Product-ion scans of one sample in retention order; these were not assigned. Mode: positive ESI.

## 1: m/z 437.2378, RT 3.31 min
107.054:4
110.077:9
112.118:3
116.077:5
120.087:7
133.109:3
146.066:4
147.049:4
156.083:6
157.079:3
191.076:4
205.101:3
206.120:4
225.126:5
228.023:5
251.092:6
256.136:10
269.111:18
270.109:3
273.167:4
287.121:39
288.122:4
289.128:3
305.072:4
305.130:34
306.132:3
323.096:3
323.149:3
350.144:3
357.183:4
378.873:4
392.144:3
421.187:3
434.284:6
435.203:3
437.238:100

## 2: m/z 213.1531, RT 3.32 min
79.062:20
81.076:3
83.056:5
84.967:4
91.061:9
93.077:28
94.079:2
95.056:3
95.095:2
97.071:3
105.050:5
105.076:3
107.057:2
107.092:17
108.096:1
117.077:1
119.066:1
119.091:2
121.072:2
121.106:2
125.067:4
131.090:2
133.107:10
135.089:3
135.122:100
136.126:7
139.082:1
149.137:5
151.117:1
153.134:2
159.123:3
177.132:2
195.097:3
195.147:1

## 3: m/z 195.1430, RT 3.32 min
77.047:6
79.062:19
91.061:15
93.077:32
95.054:4
97.069:5
105.050:10
105.075:9
107.056:8
107.093:21
123.049:4
129.059:3
133.107:17
135.049:9
135.123:100
136.125:8
147.072:5
174.989:5

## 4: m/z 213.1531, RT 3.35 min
77.048:4
79.061:16
81.077:6
83.057:5
91.061:13
93.077:32
94.080:5
95.054:5
97.072:5
102.978:5
105.052:10
105.077:6
107.056:3
107.091:20
109.071:5
133.108:12
135.123:100
136.127:10
139.080:3
149.138:3
151.115:5
153.028:3
166.027:3
195.097:5

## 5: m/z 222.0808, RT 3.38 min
72.089:1
92.057:1
105.051:2
107.055:45
108.059:5
116.056:8
121.071:2
134.066:13
135.070:1
144.050:18
145.054:2
148.045:7
149.065:2
162.060:100
163.064:7
206.123:10
207.125:2

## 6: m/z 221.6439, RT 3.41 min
72.089:3
79.061:2
84.087:1
91.062:2
92.057:3
95.057:1
100.082:2
105.053:3
106.073:1
107.056:100
108.058:6
112.119:2
116.056:9
121.071:6
123.049:3
134.066:9
135.069:1
144.051:14
148.045:4
149.065:2
156.017:2
162.061:71
163.064:7
176.986:1
185.981:1
203.991:3
206.122:24
207.127:2

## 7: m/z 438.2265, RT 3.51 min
72.089:4
86.067:6
86.103:8
107.056:13
112.082:2
112.120:2
120.086:3
130.092:2
132.072:34
133.073:2
142.055:2
147.049:15
149.065:5
199.151:2
204.106:4
205.138:16
206.122:100
207.125:5
218.122:2
220.137:7
223.148:5
225.164:3
227.144:2
245.154:17
246.158:2
249.159:1
265.093:1
276.211:10
277.195:17
279.175:1
292.204:2
294.222:14
297.140:2
315.152:2
350.141:3
425.246:12

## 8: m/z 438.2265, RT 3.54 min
72.089:7
86.067:5
86.104:6
107.055:13
112.083:3
119.055:4
120.086:3
130.091:4
132.072:22
147.050:53
148.051:3
149.065:5
201.060:16
203.123:5
204.107:22
205.138:14
206.122:100
207.126:5
220.137:10
223.149:5
245.155:9
256.064:9
265.089:3
274.195:5
275.178:3
276.211:10
277.195:25
291.069:3
292.205:5
294.221:28
295.224:3
298.111:3
323.095:14
422.161:7
423.230:4
425.246:11

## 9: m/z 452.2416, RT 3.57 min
82.073:1
84.089:2
86.104:7
100.082:34
101.085:3
112.118:2
116.076:1
120.087:2
126.098:6
128.076:3
130.091:1
144.109:2
146.087:100
147.090:8
149.068:1
156.071:10
166.090:2
169.140:2
173.098:1
195.155:1
211.185:1
213.165:6
214.166:1
239.180:12
240.183:2
241.159:6
242.160:1
259.169:24
260.172:3
267.174:1
269.156:3
279.173:3
287.164:2

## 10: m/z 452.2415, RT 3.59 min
82.072:1
86.104:8
100.083:35
101.086:3
112.118:1
120.087:2
126.098:1
128.077:1
146.087:100
147.090:8
156.071:8
166.090:2
169.139:2
173.095:1
213.165:7
215.145:1
239.179:4
241.158:5
242.161:1
259.169:17
260.173:3
269.152:1
279.174:2
287.162:2
347.131:2
365.143:2

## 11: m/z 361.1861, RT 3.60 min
70.073:1
81.079:1
84.088:2
86.103:2
91.064:1
132.054:1
137.032:2
149.067:2
152.076:1
158.064:2
159.121:2
185.077:2
187.084:1
188.076:1
189.069:1
191.075:1
204.063:1
209.030:1
231.124:2
251.077:1
289.166:100
290.169:11
315.087:1
359.161:2
361.186:68

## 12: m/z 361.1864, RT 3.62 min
86.103:2
93.078:1
110.077:2
120.088:1
121.072:1
129.108:1
137.029:1
137.065:3
146.064:1
147.120:2
149.065:2
149.104:1
163.064:1
165.058:1
199.079:1
231.125:2
247.092:1
254.099:1
267.071:1
287.142:1
289.166:100
290.170:10
291.177:2
299.113:1
303.180:3
315.116:1
359.154:1
361.186:69

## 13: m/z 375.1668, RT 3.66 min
70.074:3
84.091:4
86.105:10
95.093:3
119.089:5
120.086:8
130.070:4
133.106:4
137.067:7
143.065:3
145.105:5
146.032:4
147.122:5
148.081:5
149.070:4
159.097:3
166.091:8
168.095:4
175.079:4
179.074:3
180.105:4
181.105:4
187.071:3
205.058:4
208.067:5
245.108:4
245.145:10
257.137:4
273.086:4
293.125:3
303.083:4
303.145:100
304.148:12
317.163:8
373.263:5
375.166:79

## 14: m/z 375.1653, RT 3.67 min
84.087:4
86.104:3
95.090:5
110.076:7
120.085:4
128.076:3
131.089:4
133.108:3
137.067:9
149.063:3
166.094:5
180.106:5
185.169:3
187.083:3
188.075:4
203.061:3
209.092:4
216.129:6
217.073:3
227.110:3
245.105:4
245.137:8
247.115:3
256.053:4
289.158:3
303.087:4
303.145:100
304.149:12
305.141:4
317.161:5
329.128:4
341.163:3
347.145:4
354.883:3
373.253:5
375.164:46

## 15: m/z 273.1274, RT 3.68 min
84.089:30
107.056:9
109.071:5
117.073:4
120.093:4
121.107:4
122.065:4
130.070:7
131.093:5
134.070:5
144.051:7
144.088:6
145.108:5
148.087:5
154.080:5
157.109:4
159.080:6
159.123:6
162.061:100
163.063:18
168.084:8
189.089:6
196.106:5
201.023:4
205.108:4
211.100:6
211.131:4
216.946:11
234.955:32
252.967:16
255.064:5
273.127:18

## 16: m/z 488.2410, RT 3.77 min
84.088:1
86.103:4
102.061:2
108.051:9
120.050:2
120.086:5
122.066:10
124.045:3
126.061:9
130.069:2
138.061:20
139.065:1
145.066:3
146.066:2
148.045:2
152.111:2
166.055:100
166.092:4
167.059:9
170.122:8
180.107:1
181.102:2
206.123:2
210.077:2
228.053:1
243.093:13
244.096:3
251.143:3
259.150:1
277.158:2
295.170:10
296.171:2
303.177:2
341.171:3
367.184:2
488.242:26

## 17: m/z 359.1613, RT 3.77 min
86.104:16
96.050:9
103.059:5
105.076:7
107.054:6
120.086:10
123.049:5
123.123:6
130.071:7
130.092:10
131.055:7
133.034:5
133.108:8
137.066:7
146.064:9
147.072:5
157.024:5
180.108:5
193.032:7
199.185:6
204.068:62
206.047:15
216.139:6
220.062:6
243.090:12
267.054:5
278.081:5
289.167:18
299.092:5
313.108:5
327.131:7
331.068:10
335.069:9
343.176:6
357.182:21
359.160:100

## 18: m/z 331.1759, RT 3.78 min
93.076:1
107.090:1
119.093:2
121.106:1
123.050:1
124.084:2
137.067:2
143.090:2
145.108:2
147.125:2
159.086:2
159.123:2
160.081:1
164.075:1
166.093:1
177.049:1
201.114:1
211.150:2
227.075:1
229.161:1
241.200:1
243.093:5
251.183:3
259.156:100
260.161:12
261.161:2
269.194:5
273.170:4
285.136:2
287.209:2
288.090:1
289.073:1
311.122:2
329.131:2
329.197:1
331.177:100

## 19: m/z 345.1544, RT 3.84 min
84.088:5
91.062:3
105.076:4
119.092:3
120.087:4
121.107:4
123.051:4
143.091:3
145.107:3
146.102:3
147.122:4
149.137:3
159.125:3
168.107:3
171.087:3
171.124:3
173.136:3
180.107:3
184.139:4
195.071:6
215.090:5
215.128:7
228.052:4
229.055:3
230.046:6
241.087:3
259.108:3
273.136:91
274.136:7
282.156:3
283.097:4
287.151:13
288.156:3
309.087:4
327.105:4
345.155:100

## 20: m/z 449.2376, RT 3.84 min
86.104:5
100.082:3
120.087:3
124.082:2
146.088:9
149.105:2
156.082:2
159.097:3
162.062:2
164.075:4
180.108:8
182.086:3
190.052:4
202.095:2
216.107:2
218.048:3
234.115:2
244.096:2
254.069:3
303.175:4
307.132:4
308.115:8
309.121:3
319.182:3
325.145:4
343.157:2
349.171:2
363.176:2
365.170:2
367.171:2
377.218:99
378.218:23
379.228:3
446.200:3
447.200:2
449.238:100

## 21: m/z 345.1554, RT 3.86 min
81.077:4
86.102:3
93.077:2
95.093:5
105.079:2
119.053:3
119.091:4
120.088:2
137.066:3
138.096:3
147.120:3
161.102:3
166.092:6
176.121:3
180.112:3
184.105:4
195.059:3
215.080:4
215.129:6
225.096:3
230.054:3
243.101:3
251.084:3
254.038:3
273.135:100
274.140:10
281.110:2
283.104:5
285.163:3
287.150:8
299.108:6
309.090:3
327.100:4
343.131:4
343.169:5
345.155:99

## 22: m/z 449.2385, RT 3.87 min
86.104:5
110.078:7
116.077:4
120.089:7
124.083:3
126.096:3
130.057:3
137.067:3
144.108:6
146.087:8
162.063:5
164.075:3
180.105:11
202.091:3
206.122:3
221.079:3
227.090:4
239.182:3
240.082:4
254.071:3
261.126:4
262.115:6
308.114:8
309.118:3
345.164:4
347.146:3
349.176:4
355.112:3
365.164:3
377.218:92
378.222:27
379.227:3
407.133:3
447.197:3
447.242:5
449.238:100

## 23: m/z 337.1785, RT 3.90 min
96.088:2
122.066:1
123.051:1
124.081:11
126.097:1
130.070:1
133.107:1
136.081:34
137.083:3
138.098:3
140.077:1
145.105:1
147.123:1
164.076:100
165.077:8
181.102:5
182.087:17
183.090:1
194.033:1
323.163:2

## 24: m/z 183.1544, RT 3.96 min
72.089:100
73.092:5
97.975:7
105.052:3
113.971:5
136.083:14
156.983:5
174.990:14

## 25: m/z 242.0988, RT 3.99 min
81.078:6
94.048:7
105.078:5
107.055:7
119.090:4
121.107:4
122.042:17
137.065:100
138.071:12
145.081:6
150.073:6
152.035:5
156.080:7
158.055:5
159.039:5
160.995:14
167.042:4
169.071:5
172.092:15
174.048:10
179.007:36
181.055:6
188.066:4
197.018:49
198.022:7
198.071:10
205.087:9
211.077:4
215.027:20
222.049:4
222.084:5
228.040:4
229.041:7
229.090:12
239.029:4
242.098:4

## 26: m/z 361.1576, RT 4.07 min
95.092:10
130.073:8
133.020:14
144.086:24
146.066:10
147.122:10
151.033:14
169.043:8
173.055:12
179.061:9
180.086:8
183.120:9
188.074:8
189.051:8
191.064:40
209.076:23
215.128:19
231.097:9
239.057:11
247.092:9
249.104:48
267.115:9
286.186:11
287.151:100
288.152:15
289.134:15
296.171:9
305.129:8
307.147:21
313.132:7
324.164:13
341.129:8
342.175:11
343.183:8
359.172:66
361.162:39

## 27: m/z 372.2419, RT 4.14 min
81.078:7
85.036:49
91.062:12
97.072:7
105.077:23
107.092:11
109.069:6
109.108:8
119.092:23
124.082:7
129.078:12
131.092:13
133.106:24
137.066:19
144.087:6
144.108:20
145.104:6
147.089:8
147.123:81
148.124:9
149.101:8
157.107:44
158.110:7
165.134:25
166.091:7
170.067:7
175.117:88
176.121:6
193.129:65
194.131:9
225.063:6
267.161:8
295.157:13
303.184:13
313.117:7
372.243:100

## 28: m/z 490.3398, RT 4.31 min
81.077:2
85.035:15
95.093:2
107.090:4
109.107:3
116.077:3
120.089:6
121.107:4
123.122:2
133.106:4
135.121:2
139.116:4
144.107:7
145.107:5
147.122:2
155.111:3
159.121:4
173.124:2
180.107:3
184.080:2
203.132:3
233.169:4
247.209:3
265.221:11
266.223:3
275.205:10
276.207:2
293.214:21
294.221:5
303.118:2
345.145:5
349.148:3
359.225:3
367.176:3
377.233:3
490.339:100

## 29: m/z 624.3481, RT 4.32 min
180.108:4
299.143:4
301.160:4
303.173:3
343.169:10
344.176:10
346.195:2
348.210:5
357.147:4
372.170:2
373.179:63
374.182:16
375.186:3
392.199:4
394.216:5
406.216:4
421.238:5
422.244:3
438.207:3
447.220:2
464.222:30
465.227:32
466.236:100
467.242:61
468.250:30
469.252:6
496.246:13
497.252:8
498.260:3
523.252:4
589.305:15
590.307:8
591.319:32
592.324:10
593.325:2
622.033:10

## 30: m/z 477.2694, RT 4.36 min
81.078:1
85.035:5
95.093:2
124.081:2
125.089:2
126.027:2
126.098:3
135.122:2
139.118:2
144.107:3
180.105:2
229.078:2
247.091:5
261.224:2
271.126:2
279.237:3
280.240:2
287.120:2
333.175:3
347.206:2
351.188:9
352.192:3
363.253:2
369.198:6
370.202:2
387.212:2
399.121:3
405.249:83
406.253:17
407.255:3
419.263:2
433.162:2
435.176:2
451.170:3
475.243:2
477.268:100

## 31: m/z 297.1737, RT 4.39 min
83.093:11
96.087:9
107.055:5
108.088:5
110.066:29
111.071:4
120.087:4
124.082:40
125.088:15
126.097:18
131.089:3
135.121:4
136.082:26
164.076:22
166.092:5
180.108:8
197.113:5
199.153:4
206.125:4
210.123:3
211.126:30
212.135:19
224.136:4
225.143:24
226.149:4
239.160:6
265.140:9
269.132:16
270.138:17
271.147:18
272.147:7
281.086:8
283.149:16
284.152:4
285.163:100
286.168:10

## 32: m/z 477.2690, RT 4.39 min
85.037:2
93.077:2
109.108:2
125.091:2
126.030:2
135.122:2
145.104:2
159.121:2
177.062:2
180.107:3
229.078:3
247.087:3
271.124:2
279.236:2
287.121:2
333.177:4
337.250:2
344.173:2
347.210:3
351.188:13
352.192:4
353.119:3
354.121:2
355.133:2
369.196:8
370.202:3
399.124:3
400.131:2
405.249:78
406.252:16
407.251:2
433.162:3
451.168:5
462.269:2
475.265:2
477.271:100

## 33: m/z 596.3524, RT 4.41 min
126.098:1
166.092:1
271.148:1
285.164:2
325.159:1
337.256:1
343.169:46
344.176:100
345.181:45
346.185:7
462.270:3
468.252:19
469.258:19
470.267:46
471.270:11
472.273:2
593.335:31
594.338:17
596.354:11

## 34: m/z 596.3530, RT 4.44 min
126.028:1
126.097:2
166.092:2
180.107:1
271.149:1
285.164:2
319.246:1
337.256:3
343.169:46
344.176:100
345.181:50
346.185:8
462.270:6
463.273:2
468.252:19
469.258:18
470.267:52
471.270:13
472.273:2
593.335:32
594.338:17
596.354:12

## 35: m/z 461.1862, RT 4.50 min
120.086:5
126.028:4
136.066:5
137.066:11
145.108:4
152.059:5
180.105:6
227.148:5
228.055:13
250.147:5
280.267:5
286.185:7
297.125:4
304.193:23
305.197:6
314.104:4
323.096:7
323.130:4
328.113:7
332.117:6
336.110:5
337.256:4
364.142:10
372.152:9
373.150:13
373.654:6
384.157:8
384.657:4
393.164:7
393.662:7
394.167:5
439.180:5
452.180:4
459.238:7
459.281:6
461.186:100

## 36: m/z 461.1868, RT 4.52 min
107.091:5
110.077:5
121.105:6
126.028:6
136.068:7
137.064:16
159.120:8
180.107:10
199.110:6
227.148:7
228.051:13
250.142:9
280.265:5
286.186:13
297.124:7
304.194:28
307.103:6
316.123:6
323.108:7
336.116:8
337.116:7
338.122:7
350.133:6
355.213:6
364.143:9
372.157:10
372.651:25
373.149:14
373.651:6
384.158:9
392.156:6
392.651:5
393.160:10
459.238:10
459.283:9
461.185:100

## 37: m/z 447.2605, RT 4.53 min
95.091:1
110.077:3
121.106:1
124.081:5
133.036:2
134.033:5
135.123:1
136.067:2
137.066:5
140.112:6
147.124:2
151.117:2
156.083:3
157.108:1
173.136:1
187.152:1
213.165:1
223.139:1
253.197:4
271.210:2
275.206:1
279.236:2
287.169:4
293.216:3
317.198:2
333.182:1
351.184:3
369.199:2
375.238:99
376.241:23
377.245:2
395.300:2
406.310:1
444.350:1
445.263:4
447.259:100

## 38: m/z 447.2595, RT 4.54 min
95.092:2
109.107:2
110.078:3
119.094:1
121.108:2
124.082:6
133.039:2
133.106:2
134.033:3
135.123:1
136.069:2
137.138:1
140.112:5
145.105:1
147.122:1
150.065:2
151.119:2
156.081:3
253.198:3
255.215:1
269.191:1
271.209:1
287.165:1
287.206:1
302.165:1
317.196:2
333.177:1
351.185:3
369.202:3
375.239:100
376.241:22
377.244:3
387.205:1
406.310:2
445.261:3
447.260:96

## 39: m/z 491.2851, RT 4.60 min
120.086:1
121.109:1
130.073:1
133.107:1
147.124:1
149.102:1
159.121:1
161.138:1
173.101:1
180.106:2
189.133:1
199.154:1
209.139:1
247.087:1
287.169:1
297.146:1
303.177:1
312.197:1
333.176:2
349.173:2
351.186:7
367.179:1
369.195:8
370.203:2
387.209:3
419.166:1
419.264:73
420.266:18
421.269:3
449.161:1
465.257:1
471.255:1
472.339:2
489.253:2
489.318:4
491.285:100

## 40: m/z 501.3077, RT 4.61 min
86.103:11
98.102:38
116.076:20
120.088:8
126.027:23
132.087:11
134.101:13
145.108:11
147.123:7
157.104:7
159.122:10
180.107:14
185.137:7
199.155:11
208.068:14
209.138:9
217.175:57
218.178:9
227.146:8
227.184:7
228.053:10
229.159:12
245.169:100
246.171:14
273.163:48
274.166:15
317.071:11
319.246:9
337.255:20
338.255:9
345.149:11
376.105:7
462.269:14
463.275:17
498.319:9
499.309:14

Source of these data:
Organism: Mus musculus
Instrument: impact
Preparation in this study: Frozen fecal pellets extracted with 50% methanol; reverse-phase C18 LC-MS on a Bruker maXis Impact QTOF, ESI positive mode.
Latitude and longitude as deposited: 32.84 N, 117.26 W
Infection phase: post
Extract: 50% methanol
Treatment: Trypanosoma cruzi infection (CL+Luc)
Material: feces
Method: LC-MS C18 positive ESI, maXis Impact
Health: Chagas disease (infected)
Time: day 35 post-infection
